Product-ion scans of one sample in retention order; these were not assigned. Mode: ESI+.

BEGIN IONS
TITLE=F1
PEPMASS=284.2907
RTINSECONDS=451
100.0755 323
102.0926 151
116.1078 103
121.0667 103
130.1213 132
133.1079 169
158.1583 151
171.8620 206
179.8216 107
183.0979 136
184.1120 121
192.8748 136
198.0533 154
200.2075 169
208.1046 143
210.1251 114
213.1392 136
214.2128 173
226.1223 129
226.1672 110
227.8645 169
239.1228 136
242.1362 173
263.8808 129
269.2719 92
270.0989 154
282.2103 136
284.2927 999
END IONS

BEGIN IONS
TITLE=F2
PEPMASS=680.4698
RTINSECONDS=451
147.1178 53
251.0465 54
307.1129 46
327.0810 151
363.1736 55
383.1407 445
384.1414 150
439.2029 880
440.2071 285
441.2094 49
495.2655 999
496.2695 372
497.2777 82
551.3287 398
552.3340 257
553.3306 71
554.3487 44
607.3879 305
608.3960 102
609.3972 62
663.4472 85
664.4573 51
END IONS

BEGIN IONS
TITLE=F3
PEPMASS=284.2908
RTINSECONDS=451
115.9643 87
116.1067 243
121.0667 159
130.1236 90
139.1054 123
144.0931 138
156.0902 117
158.1509 105
168.0865 156
184.1009 150
184.1109 129
185.1154 135
186.1839 153
198.1290 99
199.1305 114
200.1907 129
210.9280 132
212.1322 141
222.1237 147
225.1388 87
228.1382 126
251.1003 84
268.1172 105
269.1154 132
282.2139 90
284.2934 999
END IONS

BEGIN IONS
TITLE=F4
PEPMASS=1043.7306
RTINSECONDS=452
150.1012 58
184.8961 51
244.9504 45
302.8227 60
311.1466 47
335.0956 49
357.2113 51
377.3070 49
379.8940 46
381.3009 61
384.0601 78
385.2337 149
448.2206 47
486.7933 49
495.2729 88
546.4899 45
621.7477 56
679.6794 45
685.1160 45
685.4341 999
686.4363 531
687.4319 115
688.4040 49
690.9652 48
691.9006 46
693.8877 58
703.4440 50
705.3273 58
END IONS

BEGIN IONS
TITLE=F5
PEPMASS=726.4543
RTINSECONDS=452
685.4357 999
686.4387 533
687.4393 143
END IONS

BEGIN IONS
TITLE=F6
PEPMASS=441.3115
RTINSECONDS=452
50.0722 263
135.0462 257
169.0297 584
173.1334 479
177.0222 251
181.0917 298
185.1208 251
188.0188 245
191.1446 514
197.0295 321
198.1795 280
201.1578 240
222.0174 245
226.1584 234
232.0540 403
246.1293 228
249.0419 345
266.9127 234
278.0849 467
295.1106 362
324.6631 298
330.0467 339
340.3370 257
345.1567 345
352.6879 999
353.1784 380
353.6877 579
354.6504 240
END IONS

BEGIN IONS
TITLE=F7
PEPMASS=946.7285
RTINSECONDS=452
203.0536 148
212.1091 182
224.8851 165
270.2626 168
281.2584 155
283.1207 172
285.1472 213
285.1999 474
286.2090 316
288.1920 330
288.2375 148
289.0795 151
297.1622 165
439.2048 463
442.2025 240
495.2664 999
496.2775 213
515.4484 148
551.3359 656
552.3273 319
583.2886 168
607.3947 488
608.3837 350
663.4489 340
664.4558 199
685.4353 491
686.4333 299
942.6379 161
END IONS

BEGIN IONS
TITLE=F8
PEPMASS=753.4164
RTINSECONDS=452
94.0638 423
123.1120 172
189.9231 172
233.1893 172
243.9515 160
245.1654 179
319.1210 183
388.2647 168
468.2916 175
490.9608 175
496.8350 175
509.2134 175
551.3456 160
561.3767 191
647.4174 175
685.2378 153
685.4373 999
685.5172 175
686.4347 446
691.8968 187
694.4173 160
709.3881 160
710.3898 248
711.3743 217
750.5401 198
751.0046 278
751.4659 275
751.5323 236
END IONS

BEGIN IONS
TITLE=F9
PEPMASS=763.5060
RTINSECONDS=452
98.0372 390
101.0536 509
176.1362 400
184.8880 509
205.1379 470
281.1383 430
344.7907 440
356.2151 480
374.1935 529
383.1440 370
396.3818 400
399.2162 380
428.7498 410
439.2010 539
448.5451 430
495.2707 679
592.2783 400
608.3985 559
610.4198 390
664.3299 390
685.4285 959
686.4370 589
688.4353 430
719.5222 420
730.1213 400
759.9838 599
760.4832 420
763.5159 999
END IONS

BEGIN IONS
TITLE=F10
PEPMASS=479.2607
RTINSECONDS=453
171.0125 383
186.8825 454
188.9643 313
200.8898 363
207.0265 464
225.1448 424
227.1322 323
247.9313 484
251.0499 999
252.0569 323
252.1707 474
254.9788 343
267.8272 333
305.2173 333
307.1188 373
308.1172 393
309.1032 444
365.1889 353
366.1823 373
368.3374 323
389.9097 323
393.3523 525
401.3905 535
435.2737 272
443.8615 333
461.2803 252
473.3922 272
477.3281 414
END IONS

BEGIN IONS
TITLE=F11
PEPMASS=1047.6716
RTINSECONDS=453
171.1401 162
218.0696 177
285.2346 140
367.1656 143
381.2025 152
383.2754 137
383.3242 171
384.2838 202
385.1609 131
385.2368 986
385.2933 342
385.8135 205
386.2394 152
409.9693 134
494.2652 146
519.2578 159
561.6031 140
607.3929 249
608.4152 131
619.6106 159
664.4634 134
685.4352 999
686.4356 622
687.8350 143
691.3944 152
756.4161 180
811.5857 134
894.0814 171
END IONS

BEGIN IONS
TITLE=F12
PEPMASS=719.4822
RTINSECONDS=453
173.0828 192
203.1529 138
247.9093 168
293.1615 138
295.1140 145
347.8057 145
352.1958 148
383.1385 310
384.1655 192
431.2592 145
435.2115 148
439.2014 582
440.2029 138
495.2604 999
551.3244 424
605.3703 168
606.3795 168
607.3892 626
608.4032 202
634.4225 138
663.4540 330
663.5024 138
664.4526 501
680.4269 155
685.4368 195
709.6050 155
717.0258 148
719.4919 750
END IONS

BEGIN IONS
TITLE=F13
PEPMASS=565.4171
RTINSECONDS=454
68.0523 195
107.9647 209
108.0796 257
109.0989 214
111.1184 252
124.0768 252
145.0984 176
161.1335 162
188.8686 219
197.7734 157
214.0877 147
226.8743 166
227.0872 166
259.1880 181
319.9928 195
328.1872 166
328.9918 185
331.1831 166
333.1928 152
335.2268 171
343.2182 152
353.1789 209
388.0334 171
409.3973 219
507.3602 171
523.3776 200
563.3849 999
563.4478 209
END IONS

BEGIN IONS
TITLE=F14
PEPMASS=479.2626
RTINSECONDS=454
121.1065 80
145.9915 93
150.1328 68
153.0760 85
202.1017 85
212.1582 66
213.1015 89
224.8880 82
231.9296 61
251.0465 91
252.0485 68
253.0487 87
269.1055 80
286.8839 97
308.1113 114
309.1241 68
314.2014 70
323.1048 78
346.2816 87
362.1523 87
363.1795 76
364.1857 129
399.2836 78
437.2815 74
450.4058 74
473.8814 63
477.5192 72
479.2688 999
END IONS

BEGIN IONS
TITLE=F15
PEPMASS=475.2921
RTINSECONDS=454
68.0835 71
95.0510 76
104.0649 70
107.0916 80
110.0614 78
115.0551 73
165.9413 70
175.0163 104
184.9502 94
226.9552 76
229.0951 84
242.0557 80
245.7828 70
251.0469 999
252.0520 208
269.1316 88
289.0995 110
298.1339 75
307.1092 411
308.1107 130
309.1205 71
310.1187 73
363.1692 235
366.0146 68
402.2322 80
406.8920 83
473.3313 94
473.3635 110
END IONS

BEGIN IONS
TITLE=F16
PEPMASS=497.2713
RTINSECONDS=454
118.1283 517
139.1148 370
158.9654 327
184.9069 551
214.0527 439
227.1741 276
294.9737 233
318.7761 284
318.8721 215
336.8101 353
342.2563 370
360.2911 258
379.2424 370
385.1484 293
386.1535 422
386.2318 224
388.8177 422
403.2307 250
405.0833 241
409.1555 413
428.9928 500
437.2399 301
439.1773 267
441.2152 999
442.2165 741
444.3604 233
494.2650 344
494.5583 344
END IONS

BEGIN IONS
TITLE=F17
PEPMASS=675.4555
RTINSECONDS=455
129.9897 110
147.1192 118
155.0648 105
161.1460 133
181.1131 115
193.0491 110
306.9512 113
324.0572 133
329.1685 103
363.0240 108
374.8212 103
383.1291 146
393.4824 125
417.7554 105
439.2019 723
495.2663 811
507.3644 103
551.3256 745
551.4141 128
561.3340 103
564.8527 103
607.3892 221
607.5905 103
615.3717 105
663.4469 110
664.1142 118
672.9244 130
675.4603 999
END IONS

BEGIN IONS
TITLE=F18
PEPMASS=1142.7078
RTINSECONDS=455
269.8570 188
435.8842 171
451.1960 209
479.2684 694
481.2976 999
485.3451 201
495.2417 255
496.2644 238
498.2649 192
519.2737 184
537.3989 171
552.3283 430
552.4615 201
567.3625 201
582.7165 209
607.4097 180
608.3957 268
621.4547 222
638.6855 171
664.4461 401
685.4362 589
686.3269 180
686.4386 460
687.4454 171
771.8429 201
798.5513 171
800.0931 171
850.7804 242
END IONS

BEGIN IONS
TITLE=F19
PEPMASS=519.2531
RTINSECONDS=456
174.0638 865
184.8911 522
200.8676 522
214.1609 417
252.8796 776
258.0938 537
275.0417 417
287.1544 552
307.6742 388
363.2296 313
369.2172 567
389.0070 746
399.3084 955
410.7926 433
416.3500 671
448.2930 477
462.1792 298
471.3123 761
477.6899 567
479.2660 999
479.3488 298
481.2550 552
503.2450 403
514.1895 283
516.4318 417
517.0639 164
517.3605 537
END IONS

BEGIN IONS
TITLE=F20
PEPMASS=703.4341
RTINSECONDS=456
71.0065 302
165.1376 295
176.0309 280
193.1214 424
200.1207 402
211.0788 338
215.0765 431
250.3066 467
306.6765 288
355.0672 288
376.3186 288
382.2298 323
383.1362 309
384.1662 280
403.8513 439
415.1609 395
439.2135 510
495.2617 999
519.2658 338
551.3373 568
557.5692 280
607.3942 683
618.4777 288
676.7987 316
685.4462 374
686.4346 374
699.9862 439
701.4237 554
END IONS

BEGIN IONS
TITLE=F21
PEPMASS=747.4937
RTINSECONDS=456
117.0903 184
119.0866 198
205.0873 353
230.1633 165
251.0906 389
252.0996 198
269.0980 250
401.7143 154
419.2548 202
429.9384 162
449.1447 184
460.1874 176
466.4122 162
495.2622 169
515.3274 154
518.3047 169
523.2510 176
524.0162 165
537.3817 209
575.3514 173
632.3999 165
685.4348 415
686.4444 250
709.4135 224
744.4659 323
745.4633 176
745.8676 169
747.4991 999
END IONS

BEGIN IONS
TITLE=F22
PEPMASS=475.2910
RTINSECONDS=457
53.0011 66
79.0159 87
92.0346 100
121.0844 66
122.1094 75
133.9706 73
138.1752 76
146.9601 82
147.1146 76
148.1181 76
153.0689 66
170.9632 68
174.7997 73
185.9804 68
186.0999 110
220.0199 91
231.0699 75
251.0460 999
252.0532 139
254.0613 85
291.1206 82
307.1079 720
308.1017 121
309.1087 126
363.1736 322
371.1469 87
412.1690 66
473.3462 91
END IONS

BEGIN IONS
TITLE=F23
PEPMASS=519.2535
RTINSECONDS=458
129.9830 68
167.0973 100
210.1456 130
229.1557 110
237.0318 134
239.9457 103
244.1632 73
246.1421 139
251.0516 225
252.0477 98
275.8474 122
338.3867 98
363.1762 71
370.2119 100
387.2069 81
422.0139 85
459.3078 134
462.2772 76
474.3155 95
479.2699 66
489.3177 93
497.4124 112
501.2997 88
503.2229 98
516.3670 95
517.3686 90
517.4482 122
519.2612 999
END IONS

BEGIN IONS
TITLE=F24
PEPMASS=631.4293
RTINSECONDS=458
115.0745 110
143.0773 97
159.0760 92
169.0584 118
171.1168 124
205.0725 103
214.1228 131
245.1345 103
251.0911 103
264.8068 92
271.1635 158
284.8148 103
299.0388 92
300.1274 92
307.1559 105
348.1513 103
363.0434 97
371.2274 110
492.8374 92
496.2678 126
535.8182 103
564.3380 95
575.3611 103
592.4582 121
628.4713 131
629.1102 116
629.4197 113
631.4359 999
END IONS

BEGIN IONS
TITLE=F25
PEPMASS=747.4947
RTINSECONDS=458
119.0844 445
177.0913 400
177.1363 400
205.0878 999
206.0814 391
207.1040 509
211.0930 391
223.8448 454
224.1010 391
233.0848 454
333.0732 400
351.1000 454
393.1187 436
403.1473 409
403.2033 590
434.8340 627
436.2962 463
463.2449 545
515.3281 400
520.2863 427
575.3640 418
663.4536 400
686.4372 409
687.4881 482
688.4697 772
727.2261 409
745.7637 400
745.8235 409
END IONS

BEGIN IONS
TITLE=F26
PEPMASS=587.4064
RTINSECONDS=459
176.0779 66
184.8905 60
227.2130 88
244.9844 97
257.1857 58
397.1664 99
438.1890 73
455.5353 101
457.1766 94
464.5686 67
469.5712 92
478.2673 69
487.3375 77
497.2915 86
519.2556 174
520.2716 73
521.2800 71
526.3409 75
541.4266 73
543.4506 64
549.4105 67
573.4372 66
575.4742 77
584.3755 94
585.4543 73
585.4995 86
585.8818 62
587.4134 999
END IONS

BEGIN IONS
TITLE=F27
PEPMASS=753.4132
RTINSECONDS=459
94.0646 191
99.0804 114
143.0889 110
146.0997 83
206.0995 96
223.1629 115
229.0919 85
243.0506 106
319.3163 83
377.2679 85
457.2106 98
467.8217 115
495.2665 92
537.3062 89
551.3281 110
553.3410 110
606.3788 94
608.3998 125
647.4346 87
671.1439 92
684.4557 87
685.4321 999
686.4314 421
687.4285 129
691.9433 87
709.3831 92
749.5431 131
750.5009 173
END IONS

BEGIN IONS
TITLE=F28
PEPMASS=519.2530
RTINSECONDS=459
136.1237 179
137.0915 111
153.0538 125
172.9831 128
190.7742 165
206.8831 145
250.8825 138
251.0523 159
267.1498 196
291.0928 132
292.1295 135
296.1574 159
302.0677 162
316.1021 138
339.0051 108
341.2699 108
352.6774 122
392.2157 125
447.2725 111
470.5335 138
484.3674 138
499.9270 142
504.3022 138
505.2278 118
516.3672 149
517.3649 219
517.4154 155
519.2587 999
END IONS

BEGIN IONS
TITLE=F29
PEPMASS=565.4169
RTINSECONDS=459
158.9603 227
188.1524 200
212.1233 297
229.1552 297
276.1312 232
307.2021 167
314.1694 211
356.1208 248
365.2342 351
392.2433 367
400.1031 178
405.2273 216
411.3483 162
463.3553 270
481.2928 167
483.3757 248
494.8622 173
504.3469 205
504.3782 356
505.3665 281
509.2668 167
515.3892 184
525.3016 319
526.3062 173
528.4388 292
558.4796 254
562.8531 194
563.3724 999
END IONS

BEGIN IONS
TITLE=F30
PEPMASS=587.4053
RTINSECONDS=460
159.9506 114
200.1456 217
211.9901 310
216.1866 228
219.0051 190
252.9803 244
255.7197 233
291.1405 195
309.9995 157
380.2391 282
399.7490 250
400.3302 179
454.4318 130
465.1953 114
487.3114 228
495.2832 147
516.3116 244
519.2612 179
521.2530 157
529.3912 125
538.4467 250
541.4205 136
545.3549 206
568.4155 179
585.3124 147
585.4101 239
585.4919 109
587.4102 999
END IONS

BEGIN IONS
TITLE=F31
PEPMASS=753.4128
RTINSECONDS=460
57.0832 87
94.0660 149
95.0665 104
115.0743 115
164.9019 89
177.9130 109
217.0907 94
235.0957 92
249.1611 94
288.1630 83
308.0820 83
385.7937 89
424.2650 92
439.2028 94
495.0219 138
495.0883 92
524.3658 81
537.3988 100
551.7787 87
552.3258 89
684.5863 85
685.4311 999
686.4363 418
691.3730 115
694.3775 94
698.5561 96
750.5249 92
751.5058 100
END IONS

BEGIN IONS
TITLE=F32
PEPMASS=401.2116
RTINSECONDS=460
126.9778 542
147.1167 900
173.9977 555
175.1048 555
192.1430 518
192.8721 654
196.1114 555
209.0503 654
222.0183 987
235.9968 530
248.0126 530
249.0386 555
262.0669 654
263.0486 654
271.1024 826
278.0744 999
291.0658 530
292.0796 740
297.1140 592
302.2859 518
326.0343 728
327.9851 555
336.6530 530
342.0276 703
352.3067 579
353.6726 654
361.0471 542
364.0068 518
END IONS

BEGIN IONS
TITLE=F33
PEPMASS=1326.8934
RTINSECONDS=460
248.9413 70
400.9836 71
402.8950 84
431.6807 63
439.2094 116
440.2131 66
495.2621 826
496.2612 392
497.2679 74
551.3287 999
552.3284 199
553.3237 77
554.3531 77
570.0347 62
592.4459 62
607.3846 779
607.9485 75
608.3890 467
609.3909 145
651.6781 62
663.4564 945
664.4518 293
665.0274 67
665.3220 62
665.4581 163
666.4490 137
686.4795 62
1013.5629 63
END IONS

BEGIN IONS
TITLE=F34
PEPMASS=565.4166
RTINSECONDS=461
88.1021 178
122.1026 280
149.0641 178
157.0963 249
163.1100 191
212.1294 209
240.1201 209
250.1738 160
252.8758 151
275.1136 191
307.8445 191
322.2110 160
329.2046 155
342.9562 226
353.2610 186
380.2546 204
384.1652 209
422.4181 169
481.2756 151
498.1488 195
520.7396 195
548.4502 164
562.3530 204
562.6268 209
562.8723 213
563.3384 329
563.3790 999
565.4249 160
END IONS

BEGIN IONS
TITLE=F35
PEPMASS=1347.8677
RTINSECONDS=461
685.4346 999
686.4376 450
687.4402 116
END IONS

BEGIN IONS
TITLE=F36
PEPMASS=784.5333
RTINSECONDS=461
64.9218 47
107.0735 110
122.0963 999
123.0964 112
124.0885 271
124.9072 53
363.1792 44
438.9350 42
439.1974 157
440.1911 49
441.6873 52
456.7723 41
495.2617 99
496.2651 49
551.3135 50
552.3341 68
593.0336 42
607.3929 99
685.4393 149
686.4506 47
699.4292 45
781.4971 46
782.5202 41
END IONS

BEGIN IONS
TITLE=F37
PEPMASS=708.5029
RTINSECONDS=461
212.1668 84
213.1133 92
327.0882 100
352.2327 100
383.1402 94
439.2012 396
440.2156 167
440.2517 113
447.2640 86
495.2644 999
496.2677 157
497.2738 121
499.2863 117
551.3299 563
552.3271 207
553.3273 141
574.7486 96
607.3844 476
608.3811 191
609.2985 88
663.4348 211
663.4858 97
664.4490 215
687.4828 169
689.5995 96
705.4428 119
705.4939 135
705.5538 107
END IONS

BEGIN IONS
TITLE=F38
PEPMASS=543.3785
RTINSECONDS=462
123.1141 690
133.0275 817
146.1021 999
167.1072 654
172.0028 763
192.1402 581
201.1322 727
208.1044 708
225.1625 835
238.1541 581
274.3052 563
330.2489 472
372.8159 509
386.3136 963
432.2306 890
444.0539 690
449.7889 599
459.2685 527
459.3111 708
462.4902 454
476.4799 672
484.8625 835
497.3669 581
524.4429 599
540.8585 999
541.3299 853
541.3831 635
541.4479 581
END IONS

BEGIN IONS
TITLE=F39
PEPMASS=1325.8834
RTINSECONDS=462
135.0900 58
181.9416 61
226.9539 70
234.7905 63
251.0401 65
280.1577 61
315.1085 65
364.2952 62
439.1968 241
443.4501 82
495.1190 58
495.1943 70
495.2668 860
496.2661 94
502.4356 65
510.5476 65
538.5941 72
551.3254 639
552.3349 348
553.3351 104
607.3945 713
608.3915 391
609.3930 69
663.4476 999
663.5963 80
664.4554 418
665.4532 177
1280.9904 65
END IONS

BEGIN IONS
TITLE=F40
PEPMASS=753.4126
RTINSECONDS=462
94.0687 128
101.0155 125
198.1260 115
235.0986 120
236.9853 112
252.8282 150
288.9134 115
320.2381 128
322.8470 152
330.1693 125
384.1728 147
409.1833 123
425.7296 142
439.1892 136
517.3158 139
532.3672 142
552.3483 190
595.3235 123
685.4346 999
686.4344 454
687.4362 411
688.4224 125
692.9120 118
711.3776 275
712.4009 115
750.5147 224
751.0055 125
751.4938 125
END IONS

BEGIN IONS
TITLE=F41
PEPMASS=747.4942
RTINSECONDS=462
133.1009 314
182.0866 385
187.0681 342
205.0844 578
205.1063 392
223.0945 378
236.9608 464
237.2581 321
250.7816 350
251.0926 885
252.1020 335
265.1269 307
265.9442 314
291.0894 392
301.1725 335
362.9327 328
395.2172 321
439.2041 307
441.2106 342
445.9348 464
447.7271 321
575.3166 335
685.4294 999
687.4862 521
702.4328 342
743.4484 307
745.5236 400
747.4987 635
END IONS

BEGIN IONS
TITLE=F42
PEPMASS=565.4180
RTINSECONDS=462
73.9220 191
101.0915 201
132.0010 210
157.1012 378
162.9346 173
168.9416 247
193.0434 149
203.1413 173
214.1661 187
222.0938 135
231.0663 163
271.6974 131
311.3113 145
321.1862 154
339.0014 135
349.1986 163
363.2702 196
392.0817 145
408.1050 252
435.2358 163
486.7181 177
487.3506 154
556.5199 140
562.3986 173
562.7681 154
563.3763 999
563.4907 173
563.6135 168
END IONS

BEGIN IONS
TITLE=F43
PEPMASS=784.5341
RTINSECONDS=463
122.0970 999
123.0927 168
124.0878 234
380.7507 48
384.1429 57
439.1989 98
495.2503 71
551.3264 115
607.3922 73
608.3763 58
685.4348 86
END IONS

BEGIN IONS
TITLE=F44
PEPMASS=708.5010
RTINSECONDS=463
164.0669 172
205.8877 182
327.0840 249
376.2126 185
380.7546 178
383.1454 545
383.1913 168
418.9106 155
439.2000 999
439.2502 158
440.2021 390
441.1828 172
495.2648 864
496.2640 575
551.3233 626
552.3242 330
591.3325 155
607.3844 814
608.3897 666
609.3885 188
661.4635 188
663.4370 360
663.4594 239
663.4725 205
664.3640 172
669.4548 205
688.4648 185
705.4720 299
END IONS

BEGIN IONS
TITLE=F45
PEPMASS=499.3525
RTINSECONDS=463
115.0911 101
117.0898 91
129.0764 109
133.0318 58
156.1743 107
184.8894 109
200.1001 114
223.1001 112
226.9426 63
240.0897 119
267.7906 122
271.9890 94
279.1620 84
338.1622 63
355.1781 96
368.0805 66
369.2002 76
393.7815 114
394.2438 107
441.2221 86
454.3459 66
458.3341 132
487.5959 107
491.4756 84
496.5098 74
497.2668 76
497.3215 58
499.3563 999
END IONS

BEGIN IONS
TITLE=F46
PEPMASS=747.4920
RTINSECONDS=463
161.0973 268
187.0714 310
205.0857 405
233.0797 610
251.0872 689
269.0921 610
283.1970 263
291.1195 268
310.1670 263
334.2972 258
400.8831 221
403.2112 536
406.1887 300
419.2569 263
442.2599 247
481.2921 226
497.2862 226
532.0036 231
677.7124 237
685.4379 358
685.4449 431
686.4365 337
688.4648 231
710.3868 252
743.9908 273
744.5095 337
745.4948 415
747.4980 999
END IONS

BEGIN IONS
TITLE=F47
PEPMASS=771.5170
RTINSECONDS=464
93.0626 185
108.0202 169
108.0810 999
109.0424 160
109.0777 282
110.0667 138
112.0448 144
115.0740 144
186.1236 135
199.0934 138
219.1755 204
237.1137 153
319.1841 141
337.2843 138
379.2298 153
405.2546 150
416.2747 194
439.2011 188
439.2471 153
495.2681 316
551.3210 163
607.4023 210
607.4087 153
685.4317 329
686.4349 188
728.3617 157
753.0293 157
757.5913 185
END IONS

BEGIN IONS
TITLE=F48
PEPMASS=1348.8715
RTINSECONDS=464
685.4321 999
686.4347 482
687.4401 152
END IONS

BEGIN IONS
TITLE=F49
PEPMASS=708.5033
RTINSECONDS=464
268.8303 114
363.1781 116
378.2029 121
383.1413 305
399.3021 116
439.2015 633
440.2052 217
441.2136 124
467.7945 121
495.2618 937
496.2655 250
497.2654 183
551.3263 999
552.3286 284
553.3289 124
553.3595 116
601.7445 126
607.3891 607
608.3900 454
647.4250 121
663.4571 385
664.4545 230
669.4532 124
687.1381 137
687.4612 152
687.4727 201
705.4930 199
705.9749 132
END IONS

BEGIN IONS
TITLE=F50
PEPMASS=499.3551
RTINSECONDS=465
125.1316 218
138.1344 233
145.0163 254
145.9670 208
158.0927 167
159.0828 132
160.0004 213
179.0775 198
184.9008 193
190.8451 188
192.9129 228
193.0815 233
194.8473 213
202.1236 157
226.9603 198
253.2454 188
362.2040 193
362.2911 198
369.1920 274
370.2062 188
385.1521 198
415.2720 137
459.3141 142
470.3508 208
491.5323 188
497.3078 183
497.4454 167
499.3604 999
END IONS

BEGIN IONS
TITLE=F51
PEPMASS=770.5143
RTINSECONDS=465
45.0138 115
74.1050 115
104.0950 108
108.0449 125
108.0810 999
109.0773 220
158.9774 125
174.1179 110
182.1210 100
234.0036 120
326.7919 97
389.2403 100
391.2652 97
403.2492 105
412.1104 110
437.2965 97
438.2960 110
440.2065 97
469.1343 102
495.2623 97
495.3169 136
567.3795 128
592.1936 108
673.3093 110
685.4355 266
686.4435 100
727.3287 120
768.7742 118
END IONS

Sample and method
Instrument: maXis
Run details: dose: 10 µM; extract: methanol; run type: standard
Study: NIH Pharmacologically Active Library
